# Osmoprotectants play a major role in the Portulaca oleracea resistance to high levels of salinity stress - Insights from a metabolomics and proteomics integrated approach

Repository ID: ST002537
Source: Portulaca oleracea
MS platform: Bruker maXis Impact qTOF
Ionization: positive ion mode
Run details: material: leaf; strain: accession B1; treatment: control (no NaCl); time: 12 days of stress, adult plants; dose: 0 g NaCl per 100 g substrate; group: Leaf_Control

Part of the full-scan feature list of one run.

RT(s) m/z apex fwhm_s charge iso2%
354 971.706 1.2e3 7 - -
354 875.303 1.1e3 40 - -
354 797.912 1.1e3 5 - -
354 925.659 8.2e2 9 - -
354 855.285 7.7e2 5 - -
354 894.041 1.5e3 8 1 -
354 1007.713 1.2e3 9 - -
354 952.513 9.2e2 7 - -
354 1283.814 8.4e2 7 1 -
355 1045.480 8.1e2 10 - -
355 935.508 7.9e2 7 - -
355 894.239 7.8e2 4 - -
355 1000.486 1.3e3 10 1 -
355 797.244 1.1e3 51 - -
355 315.156 9.4e2 3 - -
355 975.497 8.2e2 5 - -
355 359.314 8.2e2 2 - -
356 1051.497 1.6e3 10 - -
356 891.526 1.4e3 12 - -
356 1440.932 1.2e3 9 - -
356 936.521 1.1e3 12 - -
356 953.522 1.1e3 11 - -
356 981.518 9.3e2 8 - -
356 897.641 9.0e2 7 - -
356 941.529 1.4e3 7 1 -
356 893.980 1.3e3 18 - -
356 951.509 1.2e3 11 - -
356 310.201 8.4e2 8 - -
356 367.112 8.2e2 9 - -
356 1035.479 8.2e2 6 - -
356 927.533 8.0e2 4 - -
357 871.572 1.5e3 11 - -
357 909.527 1.4e3 11 - -
357 1013.493 1.1e3 7 - -
357 995.496 8.6e2 8 - -
357 940.537 7.9e2 4 - -
357 1439.928 1.6e3 11 - -
357 1052.499 1.5e3 10 - -
357 616.251 8.2e2 8 - -
358 999.483 1.1e3 10 - -
358 642.466 1.0e3 3 - -
358 789.620 8.4e2 8 - -
358 1100.285 7.8e2 4 - -
358 913.663 1.2e3 55 - -
358 952.355 9.7e2 7 - -
358 836.607 9.0e2 10 - -
359 816.594 8.7e2 6 - -
360 299.161 7.9e2 3 - -
360 758.553 9.3e2 61 - -
360 817.260 8.4e2 8 - -
361 838.596 9.2e2 30 - -
361 720.522 7.8e2 4 - -
361 739.202 9.5e2 17 - -
361 913.328 8.6e2 4 - -
362 489.806 1.2e3 18 - -
362 322.915 1.1e3 3 - -
362 324.152 9.9e2 13 - -
362 558.248 9.6e2 62 - -
362 797.911 1.0e3 8 - -
362 684.200 8.8e2 4 - -
363 778.564 1.0e3 6 - -
364 810.078 8.5e2 5 - -
364 789.618 8.0e2 6 - -
364 299.161 1.1e3 2 - -
364 420.318 8.6e2 5 - -
365 874.635 1.2e3 20 - -
365 378.899 9.1e2 15 - -
365 306.895 7.7e2 9 - -
365 608.471 1.2e3 10 - -
365 585.500 1.0e3 5 - -
365 700.507 8.4e2 5 - -
366 592.497 1.2e3 8 - -
366 325.201 1.2e3 56 - -
366 586.540 1.2e3 6 - -
366 549.406 1.1e3 82 - -
366 550.628 1.0e3 9 - -
366 591.495 1.8e3 12 - -
366 719.854 1.1e3 19 - -
366 840.645 9.4e2 11 - -
366 662.147 8.3e2 6 - -
367 339.345 1.2e3 74 - -
367 1013.225 7.8e2 13 - -
367 855.620 1.4e3 63 - -
368 315.156 1.3e3 19 - -
368 545.506 1.2e3 14 - -
369 955.182 8.9e2 30 - -
369 681.158 8.0e2 7 - -
369 894.648 1.6e3 11 - -
369 372.319 1.4e3 49 - -
369 546.510 9.7e2 5 - -
369 786.596 8.3e2 15 - -
369 368.424 8.2e2 6 - -
369 810.079 8.0e2 9 - -
370 310.201 9.1e2 6 - -
370 835.937 1.1e3 8 - -
370 306.894 1.0e3 24 - -
371 482.404 1.2e3 56 - -
371 1010.733 1.1e3 8 - -
371 720.191 1.1e3 8 - -
371 797.913 1.0e3 7 - -
371 585.498 9.4e2 10 - -
372 913.996 1.0e3 34 - -
372 829.694 1.0e3 6 - -
372 760.582 8.3e2 10 - -
373 684.200 8.6e2 5 - -
373 360.322 8.5e2 7 - -
373 809.578 8.0e2 11 - -
373 473.338 1.4e3 11 - -
373 855.954 9.7e2 32 - -
374 866.646 1.3e3 12 - -
374 489.312 1.0e3 8 - -
374 781.059 8.9e2 4 - -
375 828.691 1.3e3 13 - -
375 1012.726 1.0e3 3 - -
375 471.794 8.2e2 8 - -
375 933.343 7.9e2 34 - -
375 925.659 7.8e2 14 - -
375 468.388 1.0e3 4 - -
375 1010.732 8.1e2 4 - -
376 875.301 1.1e3 19 - -
376 822.587 1.0e3 17 - -
376 1071.269 8.1e2 5 - -
376 739.201 9.1e2 15 - -
376 497.457 7.8e2 4 - -
377 595.528 1.0e3 9 - -
377 868.120 9.8e2 12 - -
377 397.271 9.8e2 33 - -
377 971.704 9.0e2 13 - -
377 310.199 8.3e2 3 - -
377 983.701 8.0e2 2 - -
377 816.590 8.7e2 16 - -
378 821.584 1.6e3 14 - -
378 780.555 1.3e3 22 - -
378 313.274 1.7e3 24 - -
378 836.606 1.1e3 16 - -
378 505.853 1.0e3 16 - -
378 952.357 8.4e2 7 - -
379 759.219 1.8e3 34 - -
379 839.099 9.3e2 12 - -
379 299.162 8.6e2 22 - -
379 1042.248 8.1e2 6 - -
379 339.289 1.4e3 12 - -
379 577.518 1.3e3 9 - -
379 855.285 9.4e2 19 - -
379 867.624 9.0e2 18 - -
380 739.871 8.2e2 3 - -
380 962.688 8.7e2 10 - -
381 952.691 8.4e2 8 - -
382 495.831 1.1e3 14 - -
382 778.231 9.8e2 11 3 -
382 758.219 9.1e2 15 - -
382 310.203 8.8e2 4 - -
382 353.266 1.2e3 42 - -
382 874.636 1.1e3 8 1 -
382 972.038 7.8e2 9 - -
383 664.463 1.1e3 18 - -
383 797.914 9.7e2 23 - -
383 471.796 9.1e2 5 - -
383 954.681 9.0e2 12 - -
383 835.938 8.4e2 12 - -
383 984.204 8.0e2 26 - -
383 720.190 1.1e3 19 - -
383 315.156 9.4e2 20 - -
384 327.077 8.7e2 3 - -
385 816.647 1.5e3 13 - -
385 546.510 1.0e3 8 - -
385 486.306 8.0e2 28 - -
385 926.161 9.4e2 9 - -
386 1013.226 1.1e3 17 - -
386 971.703 1.1e3 7 - -
386 700.508 9.3e2 8 - -
387 562.533 1.7e3 10 1 -
387 1041.745 8.0e2 8 - -
387 817.650 1.2e3 16 - -
387 836.608 8.8e2 18 - -
388 545.507 1.8e3 9 - -
388 297.242 1.5e3 24 - -
388 991.051 7.8e2 12 - -
389 835.939 1.0e3 5 - -
389 752.037 9.0e2 18 - -
389 722.513 8.9e2 6 - -
389 581.548 1.8e3 10 - -
389 431.241 8.2e2 16 - -
390 378.898 8.3e2 8 - -
390 675.246 8.4e2 6 - -
391 808.593 1.8e3 10 - -
391 739.202 1.0e3 9 - -
391 313.275 9.6e2 6 - -
391 362.865 8.4e2 12 - -
391 471.795 1.6e3 14 - -
391 489.805 1.5e3 7 - -
391 875.302 1.1e3 31 - -
391 336.928 8.9e2 4 - -
392 461.362 1.1e3 34 - -
392 662.147 9.5e2 6 - -
392 770.641 8.5e2 5 - -
392 766.631 1.5e3 9 - -
392 972.039 1.0e3 22 - -
392 505.853 1.0e3 5 - -
392 778.231 9.3e2 3 - -
392 486.306 9.0e2 11 - -
392 552.432 7.9e2 12 - -
393 780.555 1.0e3 13 - -
393 438.379 9.4e2 5 - -
393 700.508 8.8e2 5 - -
393 803.584 8.2e2 7 - -
393 797.248 7.8e2 3 - -
393 933.010 1.2e3 20 - -
393 913.997 9.4e2 7 - -
393 377.327 7.9e2 11 - -
393 874.631 7.8e2 4 - -
394 1010.396 9.9e2 4 - -
394 952.357 9.2e2 32 - -
394 925.660 8.8e2 7 2 -
394 767.635 1.5e3 15 1 -
394 838.596 1.2e3 40 2 -
394 461.362 1.1e3 34 - -
394 664.462 9.5e2 15 - -
395 747.605 1.2e3 11 - -
395 325.201 1.1e3 4 - -
395 300.928 9.7e2 12 - -
395 816.591 9.1e2 21 - -
395 1522.968 8.1e2 4 - -
395 719.855 1.1e3 36 - -
395 829.552 8.7e2 7 - -
396 893.978 9.7e2 4 - -
396 787.600 7.8e2 10 - -
396 489.807 8.3e2 5 - -
397 797.579 1.5e3 9 - -
397 758.884 1.2e3 72 - -
397 433.331 1.0e3 28 - -
397 1029.746 9.2e2 8 - -
397 623.119 8.6e2 10 - -
398 932.676 8.0e2 6 - -
398 722.515 8.2e2 12 - -
398 1012.725 8.1e2 12 - -
399 913.662 8.6e2 9 - -
399 336.929 9.6e2 10 - -
399 836.608 8.8e2 18 - -
400 299.161 8.7e2 14 - -
401 325.201 9.6e2 17 - -
401 468.389 8.0e2 3 - -
401 341.305 8.8e2 12 - -
401 310.202 8.4e2 7 - -
401 739.201 7.9e2 7 - -
402 345.134 1.4e3 76 - -
402 751.535 1.3e3 22 - -
402 550.629 1.0e3 32 - -
402 661.814 9.6e2 22 - -
402 954.685 9.3e2 7 - -
402 797.242 8.2e2 2 - -
402 545.456 1.2e3 13 - -
402 567.436 9.6e2 11 - -
402 778.232 9.5e2 19 3 -
402 359.317 9.3e2 3 - -
402 505.854 8.4e2 14 - -
402 367.113 8.2e2 8 - -
403 525.491 9.9e2 5 - -
403 526.432 8.9e2 6 - -
404 397.271 1.1e3 102 - -
404 894.315 8.9e2 12 - -
404 324.152 1.3e3 45 - -
405 758.221 1.0e3 17 - -
405 681.494 9.2e2 16 - -
405 642.800 8.5e2 3 - -
405 894.648 1.1e3 9 - -
405 1070.769 1.0e3 2 - -
405 955.685 8.0e2 4 - -
406 809.580 1.2e3 33 2 -
406 511.390 9.2e2 6 - -
406 780.557 9.0e2 3 - -
406 431.241 8.5e2 5 - -
406 518.529 1.1e3 11 - -
406 797.913 9.6e2 20 - -
406 315.156 8.4e2 8 - -
406 693.492 8.1e2 5 - -
407 839.102 1.2e3 10 - -
407 739.870 8.8e2 3 - -
407 558.248 8.0e2 3 - -
407 747.797 7.9e2 6 - -
407 371.226 7.9e2 13 - -
407 465.349 1.5e3 12 - -
407 495.833 8.9e2 3 - -
408 444.420 1.3e3 10 - -
408 913.662 9.3e2 34 - -
408 984.203 8.6e2 16 - -
408 893.538 1.7e3 12 1 44
408 438.378 1.0e3 37 - -
409 449.374 1.3e3 9 - -
409 467.385 1.0e3 9 - -
409 723.017 8.0e2 13 - -
409 816.593 8.6e2 8 - -
409 1042.247 8.2e2 23 - -
409 991.053 8.1e2 10 - -
410 295.300 7.8e2 4 - -
410 892.533 1.5e3 8 - -
410 842.662 1.3e3 17 1 -
410 336.929 9.6e2 4 - -
410 445.424 8.8e2 5 - -
410 720.523 8.0e2 14 - -
410 952.691 7.8e2 7 - -
411 739.202 9.6e2 4 - -
411 662.149 8.9e2 5 - -
411 378.900 9.0e2 8 - -
411 776.818 8.3e2 4 - -
414 700.509 1.3e3 6 - -
414 310.201 8.3e2 13 - -
415 322.951 1.2e3 3 - -
415 495.832 8.8e2 14 - -
415 509.848 1.2e3 86 - -
415 855.954 1.2e3 17 - -
415 297.242 9.8e2 21 - -
415 722.515 8.3e2 8 - -
416 299.259 8.9e2 16 - -
416 336.965 8.0e2 2 - -
416 971.705 1.1e3 43 - -
416 777.897 1.1e3 24 - -
417 739.537 1.2e3 48 - -
417 1100.286 1.0e3 2 - -
417 681.161 7.9e2 10 - -
417 481.817 7.8e2 5 - -
418 896.640 1.2e3 60 - -
418 780.556 1.1e3 8 - -
418 1031.793 9.9e2 9 - -
418 503.820 9.2e2 6 - -
418 751.535 9.1e2 13 - -
418 453.785 1.3e3 5 - -
418 428.797 1.1e3 4 - -
418 521.770 1.1e3 6 - -
418 664.464 9.2e2 13 - -
418 485.810 9.0e2 2 - -
418 983.699 8.7e2 11 - -
418 797.244 8.4e2 8 - -
418 469.800 7.8e2 5 - -
419 297.879 1.0e3 7 - -
419 433.332 9.8e2 7 - -
419 925.663 9.2e2 8 2 -
419 894.313 8.8e2 9 - -
419 1051.722 1.7e3 12 - -
419 388.254 1.2e3 101 - -
419 359.316 7.9e2 16 - -
420 816.591 9.1e2 11 - -
420 752.037 8.8e2 5 - -
420 955.184 8.8e2 23 - -
420 313.273 8.3e2 13 - -
421 810.077 1.0e3 9 - -
421 739.869 9.2e2 4 - -
421 339.345 1.2e3 55 - -
421 455.312 7.9e2 4 - -
421 512.414 7.8e2 3 - -
422 874.640 8.0e2 11 - -
422 505.853 8.7e2 3 - -
422 511.473 7.7e2 5 - -
423 1030.789 8.8e2 8 - -
423 954.683 8.4e2 27 1 -
423 1035.745 1.1e3 11 1 -
424 1052.729 1.1e3 14 - -
424 322.913 9.0e2 4 - -
424 747.798 8.8e2 3 - -
424 952.692 9.5e2 8 - -
424 642.798 8.8e2 10 - -
424 758.552 8.7e2 6 - -
425 684.203 1.1e3 9 - -
425 1013.226 1.1e3 14 - -
425 306.893 1.1e3 19 - -
425 1071.266 9.2e2 21 - -
426 681.493 1.1e3 10 - -
426 461.363 1.0e3 34 - -
426 406.329 9.1e2 15 - -
426 1059.738 8.4e2 8 - -
427 762.308 1.0e3 5 - -
427 809.578 8.3e2 11 - -
427 855.950 9.0e2 8 - -
427 310.201 8.8e2 3 - -
427 571.388 7.9e2 4 - -
428 458.266 9.6e2 6 - -
428 991.386 8.8e2 5 - -
428 867.619 9.8e2 42 - -
428 1029.744 9.0e2 7 - -
428 511.471 8.7e2 10 - -
428 817.260 7.9e2 2 - -
429 661.813 9.5e2 7 - -
429 955.182 8.3e2 30 - -
429 505.852 8.2e2 3 - -
429 1087.787 7.8e2 6 - -
429 739.867 1.1e3 4 - -
429 751.535 9.1e2 13 - -
429 1012.723 7.8e2 33 - -
430 700.507 9.4e2 7 - -
430 874.635 8.8e2 10 - -
430 836.607 8.4e2 4 - -
430 778.565 8.2e2 7 - -
430 1058.733 1.9e3 9 - -
430 378.900 9.6e2 5 - -
431 300.896 1.3e3 77 - -
431 1075.708 1.2e3 11 - -
431 983.701 7.8e2 7 - -
432 664.462 1.0e3 17 - -
432 308.192 9.0e2 17 - -
432 322.913 8.8e2 4 - -
